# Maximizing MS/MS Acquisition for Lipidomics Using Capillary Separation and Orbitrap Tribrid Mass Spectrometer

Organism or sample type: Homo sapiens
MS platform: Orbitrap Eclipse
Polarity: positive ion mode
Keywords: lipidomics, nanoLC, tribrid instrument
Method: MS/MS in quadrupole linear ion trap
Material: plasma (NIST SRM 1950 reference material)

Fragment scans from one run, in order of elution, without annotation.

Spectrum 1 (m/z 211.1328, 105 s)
105.021;1000
109.115;811
95.123;773
123.122;693
56.948;496
81.055;457
70.982;394
69.066;317
151.196;305
183.232;294
149.081;293
82.946;280
110.976;268
98.987;264
90.948;260
97.053;232
135.069;230
165.157;229
121.162;220
67.072;206
119.135;202
85.034;201

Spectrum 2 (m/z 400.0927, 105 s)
258.918;1000
88.070;418
198.940;369
101.086;313
214.126;257
57.066;240
240.975;239
71.031;235
215.037;225
347.141;174
200.063;159
147.031;149
143.009;146
277.262;132
84.107;122
158.806;121
82.920;116
98.855;105
141.985;94
308.297;91
382.315;90
213.219;88

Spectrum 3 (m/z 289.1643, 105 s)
98.973;1000
56.925;370
228.800;321
54.917;251
163.113;237
121.127;232
68.923;231
70.947;224
64.927;207
80.973;187
95.010;177
137.029;165
233.198;164
271.298;159
176.949;141
171.093;138
109.054;137
201.008;129
189.138;129
187.240;127
186.776;120
119.051;118

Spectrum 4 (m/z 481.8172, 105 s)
427.097;1000
408.701;500
465.123;416
409.076;385
225.060;306
424.688;304
436.782;300
362.740;295
168.964;277
332.810;262
238.773;258
356.775;255
228.961;254
187.130;244
271.311;235
317.156;232
202.125;232
393.157;226
345.985;225
246.112;225
438.926;216
257.218;213

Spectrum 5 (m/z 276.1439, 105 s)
99.070;1000
204.002;378
257.939;203
216.015;162
104.847;154
221.945;147
97.005;134
110.008;133
127.905;117
234.283;108
70.944;106
55.072;101
158.884;98
94.921;93
191.793;91
177.214;91
78.884;84
122.981;82
202.046;80
220.178;79
186.992;78
161.053;78

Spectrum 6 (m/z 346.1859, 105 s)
99.106;1000
108.046;997
87.001;265
158.983;221
80.966;191
97.852;168
223.109;158
252.879;147
255.117;142
265.244;137
328.336;133
122.015;127
136.932;127
171.180;126
203.900;122
221.949;112
243.889;110
198.932;110
175.019;110
275.317;104
56.912;100
139.073;97

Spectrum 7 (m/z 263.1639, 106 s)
245.184;1000
162.997;625
217.096;555
149.023;546
161.986;530
161.041;521
123.064;500
120.945;470
66.998;454
219.027;425
189.046;417
119.085;374
146.956;366
234.890;358
203.219;355
110.924;329
144.995;315
177.039;304
235.222;302
81.004;282
133.142;272
201.166;267

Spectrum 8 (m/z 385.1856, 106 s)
226.070;1000
225.010;982
240.109;561
222.064;524
244.968;395
238.999;350
221.099;276
218.929;275
262.849;264
299.994;256
91.012;248
167.047;245
149.025;222
99.001;214
73.028;190
296.020;185
167.964;177
327.110;158
299.068;149
333.095;119
150.082;112
294.985;110

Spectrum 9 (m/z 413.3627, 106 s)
301.090;1000
111.051;320
71.010;269
100.967;260
99.035;257
189.009;249
57.057;233
100.056;212
395.061;195
129.089;151
327.103;133
367.169;131
241.010;118
107.077;114
313.268;111
281.954;103
343.111;92
146.920;91
230.901;89
306.730;81
344.958;80
272.148;79

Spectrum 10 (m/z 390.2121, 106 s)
354.924;1000
98.978;918
223.207;644
228.183;500
355.257;452
87.002;450
316.281;391
73.106;342
356.919;323
226.273;320
187.188;319
130.107;311
149.020;297
269.866;267
286.301;251
226.882;240
215.196;237
299.927;232
315.060;226
298.029;222
142.006;219
309.297;219

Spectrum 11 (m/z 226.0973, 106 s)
54.970;1000
83.029;454
73.008;178
209.186;51

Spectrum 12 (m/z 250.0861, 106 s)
101.011;1000
231.980;774
58.976;711
81.037;542
56.959;464
193.973;403
204.040;394
161.081;339
162.038;304
79.008;249
86.899;228
119.000;228
110.966;201
109.094;188
118.105;185
127.107;175
215.040;175
165.047;164
70.968;161
206.115;146
143.050;138
181.959;129

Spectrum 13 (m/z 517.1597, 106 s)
239.041;1000
221.071;830
224.947;631
295.204;330
354.963;188
72.970;155
90.918;124
376.920;95
284.951;72
363.851;72
358.793;72
241.062;70
166.825;67
318.751;62
167.177;60
460.202;60
189.010;59
148.955;58
397.050;57
489.478;52
309.354;51
396.218;49

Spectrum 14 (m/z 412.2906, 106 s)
58.893;1000
87.003;852
328.060;812
273.327;743
384.089;665
244.881;434
276.823;428
117.009;347
268.002;344
84.986;302
358.182;298
210.075;294
356.238;288
100.978;287
135.921;284
56.960;276
115.127;258
368.300;256
164.177;231
377.094;229
109.086;222
368.941;218

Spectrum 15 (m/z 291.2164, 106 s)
120.999;1000
57.010;894
250.106;503
151.036;405
122.988;399
228.827;313
196.886;308
245.888;287
145.103;263
58.002;256
95.088;244
264.187;240
246.953;237
114.874;235
275.103;193
214.033;174
96.021;173
237.901;167
73.031;160
113.021;155
166.839;149
161.063;145

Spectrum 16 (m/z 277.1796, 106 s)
59.970;1000
236.214;367
56.893;217
105.097;180
222.083;176
101.006;158
156.958;149
130.116;142
190.188;126
220.184;107
69.003;92
126.985;88
250.239;87
88.952;84
261.150;83
163.122;75
261.817;75
85.061;70
91.063;70
111.003;69
164.156;68
169.958;67

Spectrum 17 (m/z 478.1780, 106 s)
371.059;1000
297.078;835
149.086;759
227.082;750
301.043;739
239.157;735
240.996;688
223.077;632
221.020;540
299.038;498
167.078;495
224.975;447
240.048;417
299.989;330
295.105;295
150.960;246
355.022;244
296.197;220
226.192;216
222.019;211
73.031;210
369.194;189

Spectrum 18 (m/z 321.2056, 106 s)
99.062;1000
321.207;929
149.036;515
121.011;221
68.991;148
169.004;132
111.074;120
123.023;118
229.859;112
233.035;109
226.873;103
177.042;97
101.085;89
210.790;80
192.216;77
303.221;77
140.051;75
106.984;75
247.256;74
93.010;74
214.993;73
86.991;73

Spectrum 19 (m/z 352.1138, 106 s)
98.898;1000
100.041;512
57.035;325
68.938;181
70.928;154
317.043;129
293.154;121
230.047;100
123.039;96
275.303;94
54.910;93
167.142;77
189.016;74
223.888;71
207.257;69
269.189;66
226.226;65
224.971;65
148.919;60
90.966;60
214.202;59
309.107;58

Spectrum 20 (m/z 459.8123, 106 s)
225.038;1000
226.035;999
299.809;838
148.952;783
239.082;673
222.070;667
73.055;626
167.003;574
221.022;500
299.026;423
240.087;362
150.103;336
300.209;333
295.129;301
314.068;278
285.988;241
168.034;226
239.753;210
329.803;172
280.967;172
439.993;167
301.284;166

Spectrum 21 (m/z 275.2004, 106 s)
257.213;1000
104.990;854
109.139;757
95.007;654
56.899;607
219.053;516
201.235;505
136.972;455
81.054;447
85.119;436
229.283;429
133.154;410
71.005;384
151.109;366
214.889;360
120.936;349
78.920;332
135.030;315
149.041;303
191.117;298
131.037;297
199.158;283

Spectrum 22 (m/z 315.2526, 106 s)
139.167;1000
203.173;910
149.034;836
91.049;787
226.155;702
121.075;658
54.966;649
92.066;639
56.966;471
149.906;349
97.100;290
184.982;287
71.069;278
225.033;238
93.011;234
111.087;214
226.928;190
69.031;185
150.901;166
297.220;144
104.980;135
166.913;116

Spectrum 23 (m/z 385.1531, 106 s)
227.035;1000
225.114;499
241.110;382
238.999;353
300.940;298
221.016;282
91.106;271
167.020;270
149.005;219
72.948;206
299.010;163
297.267;154
222.895;151
282.951;150
226.002;144
239.976;141
296.922;133
221.963;125
169.013;121
228.880;106
99.026;106
245.824;102

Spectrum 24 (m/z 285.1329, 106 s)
144.072;1000
98.931;872
142.115;862
159.904;733
143.064;619
269.006;528
88.115;499
56.944;483
215.921;416
62.936;349
161.005;303
71.082;273
54.980;258
109.112;231
267.066;206
83.063;198
84.991;193
187.028;191
270.752;154
171.890;143
88.978;143
249.272;140

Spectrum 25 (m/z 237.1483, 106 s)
58.904;1000
121.054;929
95.004;840
220.059;837
56.929;704
161.074;651
69.085;606
135.063;583
54.987;545
177.056;529
80.996;523
109.078;512
123.008;503
105.096;472
137.146;463
163.018;462
179.010;444
97.021;442
141.893;410
85.073;404
191.165;387
107.103;351

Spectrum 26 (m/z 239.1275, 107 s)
221.004;1000
90.950;537
89.111;415
73.084;393
105.116;323
123.089;240
95.021;149
68.974;125
182.977;116
59.045;109
85.066;107
109.133;107
163.177;107
97.020;103
179.057;101
133.167;97
161.090;96
118.995;93
149.055;91
81.012;82
141.141;82
83.051;78

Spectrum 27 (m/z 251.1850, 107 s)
58.966;1000
235.236;882
59.926;399
196.196;395
56.978;379
101.053;319
223.972;231
193.081;227
99.023;168
148.955;158
150.940;147
191.051;132
195.827;123
233.887;121
95.064;118
210.108;109
234.213;106
121.094;100
122.968;100
135.163;91
119.085;89
170.009;86

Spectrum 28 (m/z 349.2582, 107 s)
147.114;1000
228.866;232
56.958;222
149.038;193
99.990;98
331.403;86
188.954;83
271.073;82
98.983;68
303.218;67
109.038;61
176.925;61
160.991;59
246.767;56
84.924;55
225.130;48
59.004;47
272.118;46
95.067;45
101.008;42
163.000;40
139.082;40

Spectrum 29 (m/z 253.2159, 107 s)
197.124;1000
141.055;866
98.951;790
56.940;646
229.029;581
123.071;312
95.074;258
69.099;248
179.107;248
85.064;225
111.051;204
147.028;204
58.958;192
83.111;192
236.018;181
80.993;173
93.053;172
54.893;171
158.937;171
151.065;144
225.088;141
66.961;136

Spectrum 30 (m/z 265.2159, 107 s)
56.929;1000
68.968;934
109.126;573
177.061;510
70.987;437
85.026;418
229.273;396
123.090;381
158.923;373
148.856;362
58.931;338
163.106;326
161.004;321
191.126;312
54.900;308
207.073;307
97.113;295
105.093;288
201.235;287
209.177;286
127.153;268
141.141;250

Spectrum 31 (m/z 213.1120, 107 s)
95.035;1000
140.966;456
56.923;412
157.978;291
71.031;224
105.094;192
88.053;186
69.002;154
121.090;147
97.030;142
135.972;133
45.902;128
186.024;120
81.071;104
196.040;102
70.097;102
76.895;99
99.962;93
85.064;90
86.079;89
93.101;84
99.038;79

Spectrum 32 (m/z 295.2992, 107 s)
225.054;1000
91.020;275
72.966;217
226.970;169
57.009;78

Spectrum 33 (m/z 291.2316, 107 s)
100.998;1000
148.966;110
58.964;95
123.018;81
57.039;74
181.190;64
81.069;55
233.136;47
175.108;44
237.125;44
242.959;42
265.245;39
162.939;38
177.095;38
235.054;37
54.954;34
97.081;34
119.032;34
197.159;34
94.925;33

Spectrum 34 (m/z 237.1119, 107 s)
219.075;1000
141.008;435
94.988;387
56.932;249
180.003;240
179.083;110
58.033;103
76.975;91
103.959;89
55.927;55
107.137;47
133.156;39
58.941;36

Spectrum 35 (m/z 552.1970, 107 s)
239.005;1000
241.056;679
221.076;659
223.104;550
225.056;483
371.094;413
300.988;367
227.005;360
240.076;325
297.100;271
222.038;259
148.993;253
299.122;249
295.140;249
166.924;222
354.896;143
226.009;132
300.098;118
296.126;115
169.061;110
72.946;107
369.024;99

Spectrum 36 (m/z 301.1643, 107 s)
242.095;1000
173.093;848
255.080;845
283.055;705
113.065;476
133.064;431
259.881;393
82.931;385
159.039;373
226.871;362
98.975;353
256.906;343
214.924;339
109.011;322
69.021;319
94.952;314
175.101;301
111.145;289
185.071;288
210.876;282
54.909;263
71.081;256

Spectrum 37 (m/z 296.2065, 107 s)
226.024;1000
225.069;433
91.055;241
73.004;214
227.835;102
92.062;99
87.109;89
226.948;78
74.031;77
56.998;63
58.956;62
228.142;42
100.937;39
228.899;37

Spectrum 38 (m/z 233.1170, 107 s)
56.955;1000
58.899;803
186.930;692
214.952;681
173.076;632
107.147;612
175.046;571
119.098;567
145.130;528
69.007;526
163.069;482
158.933;458
121.027;445
95.084;429
109.029;425
105.140;392
80.973;320
148.989;305
131.104;291
146.932;282
217.050;268
83.075;257

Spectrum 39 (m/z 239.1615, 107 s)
221.932;1000
103.029;615
158.100;349
91.949;336
73.076;239
155.849;229
111.140;228
165.821;212
212.208;204
105.068;201
81.059;200
195.165;186
163.006;185
198.224;162
149.818;160
164.014;155
135.130;154
42.943;153
133.149;149
100.124;139
213.825;139
184.088;139

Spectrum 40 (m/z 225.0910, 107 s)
54.942;1000
83.014;485
73.060;199
209.170;39

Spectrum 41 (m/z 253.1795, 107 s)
161.108;1000
95.032;981
198.171;737
229.992;698
69.010;658
172.116;588
236.195;579
109.081;571
145.030;541
85.044;515
80.971;513
56.978;508
119.159;500
120.056;479
235.858;476
210.872;448
121.159;435
194.130;404
212.149;404
54.976;387
110.919;382
71.956;369

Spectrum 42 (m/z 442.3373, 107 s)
98.976;1000
99.994;309
58.949;217
352.957;196
259.986;161
300.997;125
238.831;120
203.027;112
185.931;99
354.117;94
274.905;87
352.229;86
117.069;85
425.241;82
344.183;82
296.049;81
168.968;80
371.146;79
317.874;76
143.036;74
175.175;73
216.136;70

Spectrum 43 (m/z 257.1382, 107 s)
108.003;1000
136.022;638
57.029;463
142.023;390
210.992;245
121.969;209
109.104;201
69.017;179
99.014;168
70.992;162
84.925;158
239.193;150
82.985;150
54.981;147
173.054;134
107.019;127
137.002;109
158.984;106
121.154;99
125.054;97
187.102;93
90.898;91

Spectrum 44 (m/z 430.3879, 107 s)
360.041;1000
205.199;428
203.095;369
98.896;299
204.052;292
72.896;258
359.723;257
140.131;244
91.048;237
359.089;237
149.109;189
216.000;143
85.062;143
167.980;139
184.929;133
360.421;125
166.897;124
139.145;121
121.151;120
71.036;119
150.145;116
141.130;110

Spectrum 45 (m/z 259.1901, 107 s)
113.052;1000
101.118;100
159.956;94
215.933;88
111.033;81
203.838;79
126.020;67
109.064;65
100.129;58
56.957;56
214.027;51
155.054;51
83.951;46
169.038;44
123.140;44
81.063;40
215.239;39
69.045;39
54.006;37
85.999;35
172.972;35
135.051;34

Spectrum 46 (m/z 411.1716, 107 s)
327.096;1000
273.033;491
231.049;438
368.873;298
369.250;206
120.914;179
229.983;132
393.022;126
228.902;123
109.025;123
191.873;108
331.000;108
72.904;94
317.071;94
299.042;85
274.859;79
181.066;77
56.970;72
179.181;71
194.890;70
90.951;69
253.242;65

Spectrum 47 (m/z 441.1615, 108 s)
99.046;1000
352.141;345

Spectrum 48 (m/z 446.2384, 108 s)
99.098;1000
360.066;753
358.897;234
72.984;224
203.134;152
91.045;119
204.077;118
341.942;104
148.968;96
166.963;94
205.134;76
325.914;61
149.857;57
208.973;54
357.182;54
222.994;50
92.002;49
342.384;48
269.101;46
343.945;42
225.021;40
340.992;39

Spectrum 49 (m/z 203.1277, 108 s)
161.042;1000
185.181;345
133.165;290
121.088;250
143.031;214
157.071;212
69.032;198
81.028;179
105.029;163
174.975;144
119.020;143
54.925;142
42.954;142
147.105;134
115.127;132
145.176;132
109.129;129
134.088;124
128.974;106
131.073;104
116.084;100
95.046;97

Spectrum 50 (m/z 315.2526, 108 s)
56.914;1000
81.031;656
54.930;647
227.154;596
71.050;568
203.975;541
263.070;515
148.865;462
138.962;442
69.088;396
92.000;394
203.097;342
72.020;317
226.268;276
111.008;270
215.887;259
149.979;238
97.027;237
125.074;222
93.012;203
99.030;202
140.062;196

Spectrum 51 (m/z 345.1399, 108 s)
222.009;1000
204.003;318
110.937;153
148.973;148
328.030;129
191.055;127
109.084;119
122.869;92
134.931;85
255.006;79
327.135;77
272.836;74
164.964;74
271.280;72
184.050;67
289.076;63
57.026;63
163.149;62
120.942;62
164.028;56
203.104;54
129.079;52

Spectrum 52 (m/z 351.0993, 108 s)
228.072;1000
100.938;614
58.956;159
231.002;137
85.070;130
210.057;114
308.271;103
99.067;99
333.300;96
56.956;96
123.107;88
229.128;81
107.041;78
172.135;78
185.097;75
332.741;72
177.142;64
110.993;60
287.095;60
99.978;59
225.074;57
293.148;57

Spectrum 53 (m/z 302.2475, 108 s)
99.027;1000
213.065;152
54.899;114
141.019;55
56.997;47
102.072;41
94.992;39
243.042;34
163.111;33
123.104;32
267.203;31

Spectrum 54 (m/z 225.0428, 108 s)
54.960;1000
72.989;204
209.110;34
121.023;30
56.954;30

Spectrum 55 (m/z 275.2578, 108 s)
257.112;1000
95.102;834
104.996;769
109.054;520
56.966;456
145.003;425
201.109;330
93.017;315
133.028;313
123.098;310
158.911;274
134.876;265
219.007;245
186.951;237
203.034;230
83.105;227
44.933;215
130.919;207
163.038;200
173.066;198
147.083;193
107.088;192

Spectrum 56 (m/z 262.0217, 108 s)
95.105;1000
123.100;693
108.902;671
81.022;574
221.081;561
162.960;518
119.018;496
160.972;482
106.905;435
187.011;429
57.039;422
148.932;418
121.016;413
202.944;394
161.916;338
163.836;324
100.931;301
227.139;299
218.968;297
234.296;296
112.992;265
144.892;249

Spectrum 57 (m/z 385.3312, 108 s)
225.099;1000
239.046;421
221.078;364
98.928;278
299.075;223
149.048;216
166.967;201
226.987;142
90.942;132
294.973;122
72.926;120
312.940;65
243.935;56
159.927;49
280.946;37
171.967;30

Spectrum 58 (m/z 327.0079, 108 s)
239.114;1000
221.090;838
98.992;437
224.997;390
72.952;128
95.015;106
90.965;97
233.960;89
227.050;85
56.908;59
251.995;58
243.107;56
176.076;55
92.971;51
124.978;49
212.180;49
309.877;49
174.806;48
293.050;46
230.197;46
216.038;37
310.376;34

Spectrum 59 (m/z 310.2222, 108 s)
100.997;1000
59.015;990
56.951;241
60.045;189
292.139;119
265.234;84
208.873;75
275.203;73
117.098;71
69.013;69
186.824;69
182.002;67
111.866;61
97.124;60
123.068;59
196.003;58
109.120;57
273.976;57
165.998;56
293.147;55
129.085;51
81.031;50

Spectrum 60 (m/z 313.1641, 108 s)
91.102;1000
225.058;836
92.076;578
148.955;437
55.018;429
81.002;351
149.980;320
99.077;94
153.113;46
79.019;36

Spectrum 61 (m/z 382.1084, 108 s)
240.956;1000
196.998;419
259.070;338
59.013;227
101.009;217
87.100;196
164.062;165
195.118;135
337.278;117
96.935;116
109.126;112
213.199;102
161.147;102
127.081;100
213.997;93
336.224;90
282.137;85
262.276;85
82.976;79
353.951;76
215.083;74
328.006;70

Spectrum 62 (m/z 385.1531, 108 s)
129.022;1000
111.001;660
147.086;526
101.076;276
355.176;249
71.076;220
226.955;204
166.975;175
228.134;140
247.122;136
225.066;133
162.945;110
226.102;102
285.134;96
224.097;93
300.126;87
73.034;85
241.061;83
298.122;76
296.280;75
222.155;68
298.957;67

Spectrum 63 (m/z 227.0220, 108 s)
100.059;1000
108.097;306
69.015;254
114.058;154
115.077;126
54.928;113
88.047;89
82.978;78
150.930;76
95.073;64
73.059;57
104.997;39
57.047;39
109.063;37
173.069;36
158.959;33
142.010;31
